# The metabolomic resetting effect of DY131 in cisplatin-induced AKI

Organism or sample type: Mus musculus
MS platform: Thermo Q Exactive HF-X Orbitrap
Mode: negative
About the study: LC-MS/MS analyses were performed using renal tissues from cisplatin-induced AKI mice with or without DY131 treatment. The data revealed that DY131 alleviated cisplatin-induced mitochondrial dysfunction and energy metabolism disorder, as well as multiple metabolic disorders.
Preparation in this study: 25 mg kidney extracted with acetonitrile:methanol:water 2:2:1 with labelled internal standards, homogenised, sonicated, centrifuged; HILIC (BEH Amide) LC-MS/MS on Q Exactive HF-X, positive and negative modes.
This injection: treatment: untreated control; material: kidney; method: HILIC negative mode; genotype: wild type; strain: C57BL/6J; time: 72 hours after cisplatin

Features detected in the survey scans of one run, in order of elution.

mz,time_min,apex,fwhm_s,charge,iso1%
969.712,3.40,1.2e5,4,-,-
843.659,3.40,1.1e5,4,-,-
195.010,3.41,2.1e5,4,-,-
273.028,3.41,1.4e5,4,-,-
239.039,3.41,1.2e5,5,-,-
164.996,3.41,8.4e4,8,-,-
164.057,3.43,2.1e5,5,-,-
857.588,3.43,9.0e4,5,1,38
210.043,3.44,2.3e5,4,-,-
242.139,3.44,1.1e5,7,-,-
132.867,3.44,4.4e4,5,-,-
291.098,3.46,2.1e5,4,-,-
186.076,3.46,1.9e5,5,-,-
131.993,3.46,1.0e5,19,-,-
179.037,3.46,9.4e4,16,-,-
156.066,3.46,6.2e4,5,-,-
107.035,3.46,5.8e4,4,-,-
243.061,3.47,1.5e5,5,-,-
892.617,3.47,1.1e5,4,-,-
254.114,3.47,1.1e5,10,-,-
137.034,3.47,1.1e5,12,-,-
173.986,3.47,7.8e4,8,-,-
798.575,3.49,2.0e5,4,1,39
735.523,3.49,1.4e5,5,-,-
738.540,3.49,1.2e5,4,-,-
739.535,3.49,9.7e4,5,-,-
161.045,3.49,9.5e4,15,-,-
233.078,3.49,9.0e4,5,-,-
373.150,3.49,8.4e4,4,-,-
225.168,3.49,6.0e4,13,-,-
293.175,3.49,4.3e4,10,-,-
112.050,3.52,2.3e5,17,-,-
918.615,3.52,8.3e4,4,-,-
552.309,3.53,1.8e5,4,-,-
283.987,3.53,7.7e4,5,-,-
94.029,3.53,5.3e4,24,-,-
228.124,3.55,2.0e5,5,-,-
199.037,3.55,1.7e5,5,-,-
193.001,3.55,1.6e5,4,-,-
114.018,3.55,1.2e5,6,-,-
538.351,3.55,7.7e4,5,-,-
227.128,3.55,7.4e4,5,-,-
73.028,3.55,4.8e4,37,-,-
277.083,3.56,1.9e5,5,-,-
148.039,3.56,1.5e5,25,-,-
96.959,3.56,6.7e4,10,-,-
159.029,3.56,5.0e4,4,-,-
867.537,3.58,2.3e5,4,-,-
581.364,3.58,1.4e5,4,-,-
262.092,3.58,1.4e5,5,-,-
151.060,3.58,1.3e5,37,-,-
506.324,3.58,1.2e5,3,-,-
138.018,3.59,1.4e5,11,-,-
122.023,3.59,8.9e4,27,-,-
206.154,3.59,6.5e4,15,-,-
504.310,3.61,1.8e5,4,-,-
464.313,3.61,1.5e5,5,-,-
296.099,3.61,7.4e4,4,-,-
209.103,3.61,5.5e4,11,-,-
118.040,3.61,4.7e4,24,-,-
462.298,3.62,2.6e5,5,-,-
303.232,3.62,8.1e4,7,-,-
211.108,3.62,3.5e4,9,-,-
832.513,3.64,2.0e5,5,-,-
74.023,3.64,5.8e4,8,-,-
245.012,3.65,2.0e5,5,-,-
781.503,3.65,1.6e5,5,-,-
257.114,3.65,1.3e5,4,-,-
179.037,3.65,6.2e4,16,-,-
212.092,3.65,5.8e4,5,-,-
244.082,3.65,3.7e4,12,-,-
283.264,3.67,1.7e5,11,-,-
621.386,3.67,1.2e5,4,-,-
142.050,3.67,1.1e5,5,-,-
568.361,3.69,1.8e5,5,-,-
476.278,3.69,1.3e5,4,-,-
780.482,3.69,5.3e4,5,-,-
116.070,3.70,5.9e4,9,-,-
293.176,3.70,4.9e4,14,-,-
196.001,3.70,4.0e4,12,-,-
140.034,3.70,2.9e4,14,-,-
240.098,3.72,5.3e4,16,-,-
137.023,3.72,4.8e4,13,-,-
236.105,3.72,2.6e4,8,-,-
593.355,3.73,2.6e5,5,-,-
788.545,3.73,2.3e5,6,1,46
214.108,3.73,2.2e5,10,-,-
1049.677,3.73,1.8e5,4,-,-
557.319,3.73,1.8e5,4,-,-
760.512,3.73,1.4e5,5,1,36
596.357,3.73,9.6e4,5,-,-
409.235,3.73,9.4e4,4,-,-
169.061,3.73,7.0e4,18,-,-
253.217,3.73,3.7e4,12,-,-
200.092,3.73,3.5e4,15,-,-
168.029,3.73,3.2e4,4,-,-
173.081,3.73,2.9e4,9,-,-
758.498,3.75,1.2e5,5,1,39
254.114,3.75,1.1e5,10,-,-
182.012,3.75,1.1e5,5,-,-
